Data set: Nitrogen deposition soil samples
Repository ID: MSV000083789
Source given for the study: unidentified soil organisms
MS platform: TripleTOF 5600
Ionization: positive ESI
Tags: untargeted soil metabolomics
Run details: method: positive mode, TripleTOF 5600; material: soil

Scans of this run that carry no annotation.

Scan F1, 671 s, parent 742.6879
{"MZ": [80.050, 382.389, 384.324, 401.348, 647.617, 665.599, 683.600, 683.642, 724.703, 742.686], "intensity": [25, 42, 34, 32, 36, 100, 37, 62, 38, 65]}

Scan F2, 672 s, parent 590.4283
{"MZ": [129.052, 155.074, 201.114, 227.126, 247.203, 291.242, 373.183, 573.296, 573.480, 590.421], "intensity": [15, 22, 19, 20, 24, 24, 40, 100, 14, 42]}

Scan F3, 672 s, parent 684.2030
{"MZ": [147.066, 207.033, 221.084, 267.000, 281.050, 341.018, 355.071, 400.984, 429.089, 684.201], "intensity": [9, 13, 20, 11, 16, 71, 38, 9, 84, 100]}

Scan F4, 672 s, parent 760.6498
{"MZ": [184.074, 207.031, 341.019, 355.073, 355.300, 384.327, 401.353, 665.597, 683.605, 701.621], "intensity": [8, 3, 5, 3, 4, 24, 32, 100, 24, 58]}

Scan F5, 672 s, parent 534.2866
{"MZ": [60.084, 111.045, 137.067, 155.070, 155.086, 173.082, 223.171, 517.221, 517.244, 534.287], "intensity": [15, 10, 7, 14, 7, 100, 9, 91, 46, 27]}

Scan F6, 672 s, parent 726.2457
{"MZ": [100.113, 364.354, 381.386, 474.371, 641.503, 645.623, 663.633, 663.661, 667.643, 681.647], "intensity": [3, 7, 25, 2, 4, 100, 18, 5, 3, 67]}

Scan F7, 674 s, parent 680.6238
{"MZ": [364.350, 381.387, 495.271, 551.327, 607.368, 607.395, 645.597, 645.637, 662.630, 663.456], "intensity": [27, 60, 27, 18, 26, 44, 37, 100, 18, 66]}

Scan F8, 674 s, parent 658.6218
{"MZ": [358.310, 359.310, 375.335, 376.336, 384.324, 385.330, 386.342, 613.555, 640.582, 641.605], "intensity": [97, 39, 34, 21, 20, 16, 22, 22, 100, 61]}

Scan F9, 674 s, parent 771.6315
{"MZ": [354.290, 409.381, 646.620, 771.630], "intensity": [5, 32, 100, 73]}

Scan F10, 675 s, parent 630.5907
{"MZ": [105.071, 190.121, 358.316, 375.338, 386.331, 613.427, 613.456, 613.574, 622.540, 622.550], "intensity": [15, 4, 100, 38, 5, 3, 5, 99, 5, 8]}

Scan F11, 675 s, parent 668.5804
{"MZ": [358.312, 385.325, 386.345, 387.352, 404.378, 650.574, 650.629, 650.673, 651.562, 668.581], "intensity": [12, 11, 12, 14, 13, 47, 11, 14, 6, 100]}

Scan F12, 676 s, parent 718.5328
{"MZ": [355.300, 367.299, 384.325, 401.352, 665.594, 683.606, 701.615], "intensity": [6, 2, 44, 35, 100, 20, 46]}

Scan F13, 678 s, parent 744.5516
{"MZ": [384.326, 386.340, 401.352, 403.370, 603.538, 663.583, 667.613, 681.595, 685.624, 726.613], "intensity": [18, 31, 15, 13, 8, 4, 100, 4, 42, 2]}

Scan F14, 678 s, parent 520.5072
{"MZ": [46.068, 71.087, 89.063, 177.058, 236.231, 252.269, 264.270, 490.495], "intensity": [11, 3, 10, 9, 4, 7, 100, 12]}

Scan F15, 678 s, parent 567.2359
{"MZ": [116.968, 152.990, 159.079, 163.070, 195.039, 276.265, 413.180, 549.501, 549.548, 567.239], "intensity": [5, 2, 2, 5, 10, 5, 3, 3, 14, 100]}

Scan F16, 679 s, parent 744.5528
{"MZ": [355.290, 384.326, 386.342, 401.354, 403.362, 603.523, 603.569, 667.606, 685.623, 699.625], "intensity": [6, 20, 26, 17, 12, 10, 7, 100, 27, 5]}

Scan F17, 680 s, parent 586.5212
{"MZ": [89.062, 133.064, 278.292, 295.134, 304.256, 564.509, 568.552, 568.582, 569.414, 586.522], "intensity": [7, 6, 6, 6, 9, 10, 26, 6, 16, 100]}

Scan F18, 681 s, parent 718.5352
{"MZ": [355.301, 384.326, 401.353, 665.595, 683.603, 701.616], "intensity": [4, 38, 30, 100, 23, 46]}

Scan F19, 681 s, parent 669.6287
{"MZ": [57.072, 71.086, 386.336, 403.358, 403.374, 430.416, 634.581, 651.567, 651.595, 669.632], "intensity": [7, 7, 100, 7, 17, 9, 22, 8, 17, 92]}

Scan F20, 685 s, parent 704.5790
{"MZ": [385.329, 386.333, 387.350, 402.358, 403.365, 575.507, 668.607, 669.622, 686.615, 687.636], "intensity": [32, 29, 15, 17, 22, 17, 87, 100, 17, 16]}

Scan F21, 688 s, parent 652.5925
{"MZ": [71.086, 435.353, 437.353, 437.369, 437.378, 634.537, 634.572, 634.620, 641.554, 652.584], "intensity": [9, 17, 68, 45, 17, 21, 100, 34, 49, 31]}

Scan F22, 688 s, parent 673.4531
{"MZ": [80.948, 133.065, 163.071, 356.290, 615.491, 638.496, 673.462], "intensity": [26, 6, 18, 18, 54, 37, 100]}

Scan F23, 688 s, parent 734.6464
{"MZ": [150.081, 195.033, 345.144, 417.351, 675.659, 681.592, 681.617, 690.538, 699.599, 717.609], "intensity": [31, 12, 16, 17, 22, 79, 16, 75, 100, 65]}

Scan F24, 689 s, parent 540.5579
{"MZ": [256.262, 266.285, 284.295, 294.324, 302.297, 302.315, 504.499, 504.518, 522.520], "intensity": [14, 7, 21, 3, 2, 2, 3, 3, 100]}

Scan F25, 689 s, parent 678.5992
{"MZ": [121.108, 151.063, 152.064, 177.105, 463.378, 549.494, 599.579, 620.552, 661.453, 678.607], "intensity": [17, 64, 32, 15, 100, 31, 22, 22, 11, 46]}

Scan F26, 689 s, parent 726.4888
{"MZ": [100.113, 364.360, 381.386, 641.508, 645.628, 649.659, 663.641, 667.631, 681.650, 726.487], "intensity": [4, 11, 37, 38, 100, 7, 27, 4, 94, 15]}

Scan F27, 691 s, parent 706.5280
{"MZ": [152.058, 358.312, 534.512, 538.481, 555.472, 565.516, 577.484, 688.626, 689.633, 706.531], "intensity": [29, 24, 40, 15, 20, 21, 42, 17, 23, 100]}

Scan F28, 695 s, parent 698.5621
{"MZ": [332.295, 374.342, 416.387, 618.538, 619.520, 662.585, 662.616, 680.605, 680.637, 698.557], "intensity": [15, 13, 41, 14, 100, 10, 13, 19, 11, 15]}

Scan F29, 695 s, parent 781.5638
{"MZ": [364.374, 382.381, 521.487, 645.631, 646.635, 646.663, 664.660, 682.644, 723.559, 723.594], "intensity": [12, 6, 11, 10, 32, 11, 7, 41, 10, 100]}

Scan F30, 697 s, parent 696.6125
{"MZ": [299.264, 355.368, 619.583, 619.613, 619.651, 637.647, 660.596, 678.593, 678.661, 696.603], "intensity": [38, 41, 42, 100, 36, 37, 28, 98, 38, 71]}

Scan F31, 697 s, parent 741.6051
{"MZ": [364.360, 365.361, 381.384, 382.390, 646.630, 663.648, 664.631, 681.638, 682.649, 724.587], "intensity": [7, 3, 11, 12, 100, 4, 22, 6, 69, 4]}

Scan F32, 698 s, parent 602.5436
{"MZ": [89.056, 133.086, 585.437, 602.541], "intensity": [5, 5, 20, 100]}

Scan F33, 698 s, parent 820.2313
{"MZ": [80.050, 158.156, 283.014, 373.184, 386.338], "intensity": [100, 6, 4, 18, 14]}

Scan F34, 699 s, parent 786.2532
{"MZ": [46.068, 102.128, 151.061, 395.197, 665.623, 669.611, 687.601, 691.627, 718.611, 786.264], "intensity": [12, 16, 13, 5, 7, 9, 7, 17, 9, 100]}

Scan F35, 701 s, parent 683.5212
{"MZ": [341.017, 381.379, 382.386, 383.392, 384.323, 401.352, 429.091, 647.631, 665.600, 683.522], "intensity": [6, 9, 17, 14, 28, 19, 6, 100, 85, 14]}

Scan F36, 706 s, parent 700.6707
{"MZ": [358.313, 375.333, 384.328, 386.337, 401.355, 641.576, 641.602, 665.597, 683.607, 700.667], "intensity": [22, 13, 59, 30, 39, 17, 40, 100, 26, 34]}

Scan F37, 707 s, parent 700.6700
{"MZ": [358.311, 375.338, 384.326, 386.339, 401.351, 403.369, 641.595, 665.596, 683.604, 700.660], "intensity": [26, 11, 39, 30, 32, 12, 64, 100, 21, 47]}

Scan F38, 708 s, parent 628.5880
{"MZ": [268.294, 280.297, 280.309, 298.309, 330.304, 574.554, 592.575, 610.562, 610.587, 628.581], "intensity": [8, 13, 6, 27, 5, 6, 17, 34, 34, 100]}

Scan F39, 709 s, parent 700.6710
{"MZ": [358.310, 375.336, 384.326, 386.342, 401.351, 403.370, 641.596, 665.597, 683.609, 700.662], "intensity": [28, 11, 45, 32, 35, 14, 61, 100, 21, 50]}

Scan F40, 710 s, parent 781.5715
{"MZ": [335.142, 355.364, 383.405, 646.639, 664.662, 682.645, 723.560, 723.590, 723.640, 781.569], "intensity": [4, 29, 4, 77, 8, 53, 29, 34, 6, 100]}

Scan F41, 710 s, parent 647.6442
{"MZ": [83.095, 100.110, 364.350, 381.356, 381.382, 383.400], "intensity": [4, 33, 33, 6, 100, 81]}

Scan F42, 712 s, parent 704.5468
{"MZ": [164.094, 384.334, 385.331, 386.340, 402.350, 403.360, 668.611, 669.623, 686.622, 704.547], "intensity": [16, 2, 2, 3, 2, 2, 9, 5, 2, 100]}

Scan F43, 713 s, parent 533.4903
{"MZ": [60.081, 100.108, 533.488], "intensity": [2, 3, 100]}

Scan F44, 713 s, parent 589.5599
{"MZ": [80.052, 306.271, 306.282, 308.292, 325.325, 335.255, 373.169, 571.603, 573.296, 589.568], "intensity": [2, 12, 4, 4, 13, 17, 41, 45, 6, 100]}

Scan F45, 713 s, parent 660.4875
{"MZ": [133.082, 360.312, 386.343, 388.341, 563.552, 642.590, 643.528, 643.594, 643.632, 660.484], "intensity": [18, 58, 39, 27, 42, 50, 20, 100, 23, 38]}

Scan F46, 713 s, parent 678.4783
{"MZ": [85.103, 133.086, 147.081, 204.125, 291.228, 549.487, 660.577, 661.435, 661.455, 678.471], "intensity": [11, 10, 12, 11, 30, 78, 46, 10, 41, 100]}

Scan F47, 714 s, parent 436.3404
{"MZ": [46.067, 87.046, 105.075, 107.048, 131.053, 133.062, 149.026, 163.077, 295.120, 377.259], "intensity": [30, 51, 30, 23, 25, 100, 36, 46, 38, 14]}

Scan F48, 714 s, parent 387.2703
{"MZ": [87.043, 107.052, 163.076, 341.190, 387.266], "intensity": [9, 10, 10, 14, 100]}

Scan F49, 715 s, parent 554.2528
{"MZ": [80.051, 134.063, 145.064, 163.075, 164.077, 281.051, 298.277, 327.148, 536.542, 536.565], "intensity": [100, 18, 8, 12, 16, 11, 52, 29, 66, 15]}

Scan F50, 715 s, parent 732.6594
{"MZ": [384.324, 387.345, 401.348, 665.596, 669.579, 669.612, 683.599, 687.617, 701.639, 715.641], "intensity": [46, 25, 44, 100, 21, 93, 33, 37, 36, 19]}

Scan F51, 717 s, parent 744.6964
{"MZ": [355.295, 384.329, 386.344, 397.400, 401.348, 403.366, 667.614, 685.618, 699.603, 744.703], "intensity": [3, 26, 49, 2, 16, 17, 100, 31, 3, 13]}

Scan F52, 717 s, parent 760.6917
{"MZ": [355.301, 384.328, 401.353, 665.597, 683.606, 701.617, 760.681], "intensity": [5, 31, 31, 100, 21, 49, 10]}

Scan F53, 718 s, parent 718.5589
{"MZ": [355.300, 367.296, 384.327, 401.354, 665.597, 683.611, 701.616], "intensity": [5, 2, 37, 31, 100, 23, 50]}

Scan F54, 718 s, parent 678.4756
{"MZ": [177.112, 204.118, 291.118, 347.160, 347.199, 441.267, 441.294, 647.451, 647.473, 678.472], "intensity": [11, 6, 29, 13, 11, 28, 15, 7, 78, 100]}

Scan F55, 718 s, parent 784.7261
{"MZ": [100.113, 122.099, 384.318, 386.341, 401.351, 403.374, 647.628, 667.601, 685.625, 784.727], "intensity": [16, 8, 11, 44, 14, 4, 15, 100, 68, 22]}

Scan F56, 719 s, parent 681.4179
{"MZ": [100.113, 364.358, 381.385, 645.629, 663.637, 681.417], "intensity": [5, 11, 39, 100, 27, 9]}

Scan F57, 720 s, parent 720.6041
{"MZ": [384.328, 385.329, 386.331, 401.353, 402.357, 403.359, 667.609, 685.616, 703.621, 720.610], "intensity": [11, 20, 18, 8, 15, 8, 100, 23, 52, 31]}

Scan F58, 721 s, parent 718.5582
{"MZ": [355.300, 367.301, 384.326, 401.352, 665.595, 683.605, 701.617, 718.558], "intensity": [5, 2, 43, 33, 100, 22, 46, 6]}

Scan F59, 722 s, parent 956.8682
{"MZ": [358.308, 375.336, 384.326, 401.351, 639.581, 640.601, 665.617, 921.831, 939.831, 940.864], "intensity": [12, 8, 16, 13, 88, 3, 3, 18, 100, 3]}

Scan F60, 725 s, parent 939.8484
{"MZ": [358.311, 375.336, 384.324, 401.352, 616.535, 639.579, 640.587, 921.781, 921.831, 939.842], "intensity": [19, 14, 14, 17, 2, 100, 3, 2, 15, 100]}

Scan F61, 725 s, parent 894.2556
{"MZ": [74.096, 80.050, 107.050, 367.305, 724.598, 894.253], "intensity": [3, 100, 6, 5, 54, 12]}

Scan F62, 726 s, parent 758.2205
{"MZ": [281.055, 341.015, 384.328, 386.338, 429.084, 503.103, 667.624, 685.641, 695.634, 758.229], "intensity": [67, 36, 29, 22, 25, 28, 42, 44, 39, 100]}

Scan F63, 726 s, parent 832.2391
{"MZ": [207.032, 221.084, 267.000, 281.051, 326.969, 341.018, 355.071, 415.037, 429.100, 832.238], "intensity": [3, 16, 8, 30, 4, 8, 76, 15, 6, 100]}

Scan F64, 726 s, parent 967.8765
{"MZ": [384.317, 386.334, 401.355, 661.564, 665.575, 665.606, 667.625, 949.857, 961.830, 967.862], "intensity": [31, 21, 18, 31, 24, 86, 47, 33, 83, 100]}

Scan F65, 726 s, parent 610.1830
{"MZ": [73.049, 147.066, 221.086, 267.001, 281.053, 355.070, 371.105, 400.986, 592.570, 610.182], "intensity": [10, 8, 26, 28, 26, 100, 7, 12, 9, 61]}

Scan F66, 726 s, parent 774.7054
{"MZ": [74.098, 267.002, 384.320, 401.355, 665.587, 683.593, 683.615, 693.633, 701.608, 711.582], "intensity": [63, 25, 67, 80, 100, 50, 52, 20, 85, 20]}

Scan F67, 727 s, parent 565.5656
{"MZ": [133.067, 281.296, 282.280, 299.304, 299.336, 309.332, 310.312, 327.332], "intensity": [5, 26, 70, 26, 5, 37, 100, 23]}

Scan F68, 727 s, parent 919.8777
{"MZ": [338.339, 355.367, 619.613, 648.625, 901.857, 919.870], "intensity": [3, 8, 78, 3, 22, 100]}

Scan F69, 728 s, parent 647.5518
{"MZ": [339.246, 360.327, 366.365, 381.290, 381.382, 383.393, 402.375, 444.422, 588.542, 647.555], "intensity": [6, 40, 4, 5, 7, 6, 33, 63, 3, 100]}

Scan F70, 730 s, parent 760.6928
{"MZ": [355.299, 384.326, 401.352, 665.596, 666.592, 683.604, 701.618, 723.601, 760.692], "intensity": [4, 34, 34, 100, 2, 18, 58, 37, 14]}

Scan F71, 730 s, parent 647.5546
{"MZ": [360.324, 364.365, 366.371, 381.291, 381.372, 381.386, 383.400, 402.372, 444.418, 630.498], "intensity": [57, 7, 5, 8, 5, 10, 16, 46, 100, 9]}

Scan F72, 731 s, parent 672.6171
{"MZ": [264.271, 282.279, 300.296, 372.328, 386.338, 618.565, 636.596, 654.599, 655.612, 672.622], "intensity": [7, 15, 7, 19, 16, 7, 10, 79, 27, 100]}

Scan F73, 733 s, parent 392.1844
{"MZ": [80.052, 87.046, 107.051, 108.055, 121.027, 133.067, 134.071, 149.026, 150.030, 375.200], "intensity": [62, 60, 26, 31, 23, 85, 31, 100, 65, 27]}

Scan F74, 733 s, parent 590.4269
{"MZ": [129.052, 133.085, 177.106, 373.186, 447.260, 573.291, 573.337, 573.395, 573.550, 590.423], "intensity": [10, 6, 7, 14, 16, 100, 8, 57, 8, 40]}

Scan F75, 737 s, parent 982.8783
{"MZ": [384.325, 401.352, 639.592, 665.599, 667.610, 923.862, 947.857, 965.855, 965.927, 982.878], "intensity": [21, 23, 10, 80, 22, 15, 12, 100, 9, 18]}

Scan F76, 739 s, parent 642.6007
{"MZ": [268.268, 282.278, 318.281, 359.312, 360.323, 563.467, 606.587, 624.587, 624.606, 642.592], "intensity": [20, 21, 29, 19, 39, 53, 45, 76, 59, 100]}

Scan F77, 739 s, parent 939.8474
{"MZ": [358.314, 367.310, 384.332, 401.352, 639.576, 665.598, 667.629, 683.613, 921.821, 939.848], "intensity": [8, 6, 28, 37, 23, 100, 4, 6, 15, 78]}

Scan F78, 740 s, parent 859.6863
{"MZ": [158.154, 159.152, 195.039, 647.637, 647.685, 665.653, 723.614], "intensity": [27, 7, 18, 100, 5, 25, 19]}

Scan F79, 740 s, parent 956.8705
{"MZ": [384.323, 401.358, 639.578, 665.594, 665.643, 683.597, 921.846, 939.833, 939.874, 939.915], "intensity": [19, 38, 14, 100, 19, 10, 18, 82, 29, 5]}

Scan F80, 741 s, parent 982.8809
{"MZ": [384.326, 401.354, 639.592, 665.595, 666.602, 667.606, 683.601, 923.845, 965.864, 982.875], "intensity": [28, 49, 18, 100, 17, 24, 19, 18, 81, 24]}

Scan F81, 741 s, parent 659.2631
{"MZ": [358.318, 359.312, 359.324, 360.316, 386.349, 387.349, 387.370, 641.596, 642.603, 659.265], "intensity": [15, 19, 7, 10, 11, 14, 6, 40, 23, 100]}

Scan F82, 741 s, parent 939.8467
{"MZ": [355.308, 384.327, 401.351, 639.583, 665.593, 683.605, 921.792, 921.836, 939.837], "intensity": [2, 20, 26, 11, 100, 12, 2, 12, 90]}

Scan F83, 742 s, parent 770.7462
{"MZ": [102.130, 387.337, 388.345, 403.389, 510.489, 670.631, 671.616, 671.641, 681.647, 770.737], "intensity": [100, 9, 5, 9, 15, 12, 15, 12, 11, 92]}

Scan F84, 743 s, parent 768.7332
{"MZ": [100.112, 105.068, 386.339, 403.371, 509.502, 509.518, 669.628, 670.612, 708.615, 768.732], "intensity": [20, 2, 39, 14, 4, 2, 58, 3, 4, 100]}

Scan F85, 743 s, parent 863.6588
{"MZ": [116.969, 195.036, 692.617, 723.587, 863.653], "intensity": [8, 100, 3, 2, 56]}

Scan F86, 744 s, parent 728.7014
{"MZ": [105.071, 384.330, 386.341, 403.366, 665.594, 669.627, 670.619, 683.609, 683.644, 728.695], "intensity": [4, 4, 95, 43, 5, 100, 4, 6, 4, 74]}

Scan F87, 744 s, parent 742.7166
{"MZ": [74.098, 384.342, 386.340, 403.366, 647.626, 665.590, 669.634, 669.680, 683.658, 742.719], "intensity": [45, 9, 71, 6, 13, 23, 36, 6, 12, 100]}

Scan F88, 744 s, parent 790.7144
{"MZ": [122.096, 355.294, 386.341, 401.342, 665.581, 665.607, 669.629, 701.626, 773.372, 790.709], "intensity": [100, 10, 6, 18, 12, 29, 13, 38, 9, 33]}

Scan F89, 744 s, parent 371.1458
{"MZ": [73.049, 93.073, 101.059, 116.970, 122.065, 195.032, 250.977, 267.004, 355.058, 371.144], "intensity": [22, 10, 3, 19, 3, 4, 8, 22, 55, 100]}

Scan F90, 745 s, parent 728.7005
{"MZ": [105.070, 384.320, 386.342, 403.369, 647.613, 647.664, 665.606, 669.624, 683.669, 728.701], "intensity": [4, 4, 88, 35, 5, 4, 3, 100, 3, 59]}

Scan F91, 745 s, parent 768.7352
{"MZ": [100.113, 105.072, 386.344, 403.369, 669.623, 669.668, 670.613, 768.725], "intensity": [20, 6, 100, 36, 53, 9, 11, 44]}

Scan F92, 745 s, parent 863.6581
{"MZ": [116.968, 134.979, 152.995, 195.036, 386.351, 669.608, 845.677, 863.646], "intensity": [8, 4, 5, 100, 4, 4, 5, 64]}

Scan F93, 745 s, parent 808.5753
{"MZ": [383.397, 649.629, 708.570, 708.604, 708.640, 723.596, 791.521, 808.568], "intensity": [3, 3, 10, 19, 4, 100, 6, 6]}

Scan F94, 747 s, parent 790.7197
{"MZ": [122.097, 384.328, 401.357, 665.604, 701.616, 701.632, 722.574, 723.605, 773.429, 790.721], "intensity": [73, 15, 13, 71, 38, 14, 15, 100, 11, 16]}

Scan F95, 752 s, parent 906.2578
{"MZ": [207.033, 221.084, 281.054, 295.104, 341.017, 355.070, 415.043, 429.088, 503.112, 906.260], "intensity": [4, 9, 12, 3, 19, 36, 4, 41, 4, 100]}

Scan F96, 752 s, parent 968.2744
{"MZ": [80.051, 355.081, 401.365, 665.599, 666.601, 667.608, 667.635, 668.607, 950.882, 951.870], "intensity": [100, 20, 21, 35, 32, 51, 14, 30, 18, 17]}

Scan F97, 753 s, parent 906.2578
{"MZ": [207.032, 221.086, 267.003, 281.052, 295.105, 341.020, 355.071, 415.041, 429.089, 906.260], "intensity": [3, 11, 4, 13, 3, 18, 37, 4, 44, 100]}

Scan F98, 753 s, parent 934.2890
{"MZ": [207.037, 221.086, 281.047, 341.015, 341.029, 429.084, 866.681, 917.439, 917.463, 934.293], "intensity": [5, 17, 12, 5, 11, 12, 6, 15, 7, 100]}

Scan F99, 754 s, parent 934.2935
{"MZ": [46.070, 917.407, 917.448, 934.283], "intensity": [3, 2, 5, 100]}

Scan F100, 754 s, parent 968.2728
{"MZ": [80.051, 384.334, 402.359, 403.375, 665.585, 666.609, 667.608, 668.615, 949.820, 968.259], "intensity": [88, 21, 25, 24, 42, 31, 100, 81, 26, 38]}

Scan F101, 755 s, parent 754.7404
{"MZ": [381.390, 565.541, 565.587, 645.634, 647.640, 663.638, 668.612, 673.637, 681.633, 681.652], "intensity": [7, 11, 8, 100, 14, 30, 18, 7, 25, 89]}

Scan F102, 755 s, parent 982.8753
{"MZ": [386.340, 401.355, 663.597, 665.577, 665.606, 667.618, 682.583, 947.879, 965.852, 965.910], "intensity": [36, 45, 47, 40, 54, 83, 18, 21, 100, 19]}

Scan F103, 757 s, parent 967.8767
{"MZ": [384.325, 386.342, 401.352, 403.368, 665.594, 667.612, 949.869, 967.878], "intensity": [14, 18, 15, 14, 2, 100, 17, 82]}

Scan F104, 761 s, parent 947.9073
{"MZ": [364.355, 366.373, 381.383, 383.396, 645.635, 647.641, 929.899, 947.906], "intensity": [2, 2, 7, 5, 2, 85, 13, 100]}

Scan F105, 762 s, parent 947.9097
{"MZ": [366.373, 381.384, 383.399, 647.644, 929.899, 947.909], "intensity": [2, 6, 5, 82, 13, 100]}

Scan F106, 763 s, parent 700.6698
{"MZ": [105.070, 355.303, 367.294, 384.326, 386.344, 400.345, 401.353, 664.575, 665.596, 683.611], "intensity": [3, 4, 3, 41, 8, 6, 28, 3, 100, 35]}

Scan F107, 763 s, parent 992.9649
{"MZ": [384.328, 647.647, 929.868, 929.936, 947.901], "intensity": [3, 53, 2, 4, 100]}

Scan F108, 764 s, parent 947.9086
{"MZ": [364.358, 381.386, 383.400, 647.642, 929.899, 947.905], "intensity": [2, 6, 6, 88, 12, 100]}

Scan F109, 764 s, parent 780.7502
{"MZ": [198.974, 381.388, 409.186, 645.626, 663.630, 663.659, 681.655, 681.711, 723.606], "intensity": [3, 42, 4, 100, 33, 13, 73, 8, 49]}

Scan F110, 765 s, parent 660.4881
{"MZ": [45.037, 89.062, 105.070, 163.077, 221.143, 359.316, 404.382, 643.454, 643.603, 660.493], "intensity": [11, 72, 5, 54, 31, 30, 63, 100, 13, 81]}

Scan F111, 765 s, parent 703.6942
{"MZ": [384.328, 385.330, 386.335, 387.345, 402.356, 403.363, 667.603, 668.614, 685.611, 686.625], "intensity": [20, 40, 38, 20, 29, 19, 100, 91, 27, 22]}

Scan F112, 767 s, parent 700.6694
{"MZ": [105.070, 355.299, 384.327, 386.342, 400.356, 401.353, 641.596, 664.582, 665.594, 683.620], "intensity": [3, 4, 43, 7, 5, 32, 3, 4, 100, 33]}

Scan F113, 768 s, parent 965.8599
{"MZ": [382.378, 384.328, 645.629, 646.624, 646.646, 647.638, 663.581, 664.627, 665.612, 947.896], "intensity": [22, 34, 34, 68, 38, 100, 49, 30, 82, 50]}

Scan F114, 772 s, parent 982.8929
{"MZ": [384.327, 401.349, 663.575, 665.596, 665.620, 682.627, 947.853, 964.873, 965.855, 982.886], "intensity": [36, 40, 26, 93, 30, 20, 23, 27, 100, 39]}

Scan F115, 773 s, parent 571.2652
{"MZ": [107.049, 133.065, 134.071, 163.073, 164.077, 181.083, 344.164, 455.233, 554.292, 571.262], "intensity": [8, 6, 5, 7, 5, 7, 4, 5, 4, 100]}

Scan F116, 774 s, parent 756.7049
{"MZ": [384.328, 639.568, 639.601, 647.635, 665.602, 669.598, 683.635, 683.664, 697.645, 756.696], "intensity": [26, 30, 44, 44, 25, 18, 29, 39, 39, 100]}

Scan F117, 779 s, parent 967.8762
{"MZ": [384.326, 386.343, 401.353, 665.596, 667.612, 683.609, 949.857, 967.878], "intensity": [26, 3, 28, 100, 14, 13, 22, 98]}

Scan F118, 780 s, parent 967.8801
{"MZ": [355.301, 384.326, 401.352, 665.597, 667.612, 683.607, 949.865, 967.875], "intensity": [2, 24, 30, 100, 7, 13, 20, 92]}
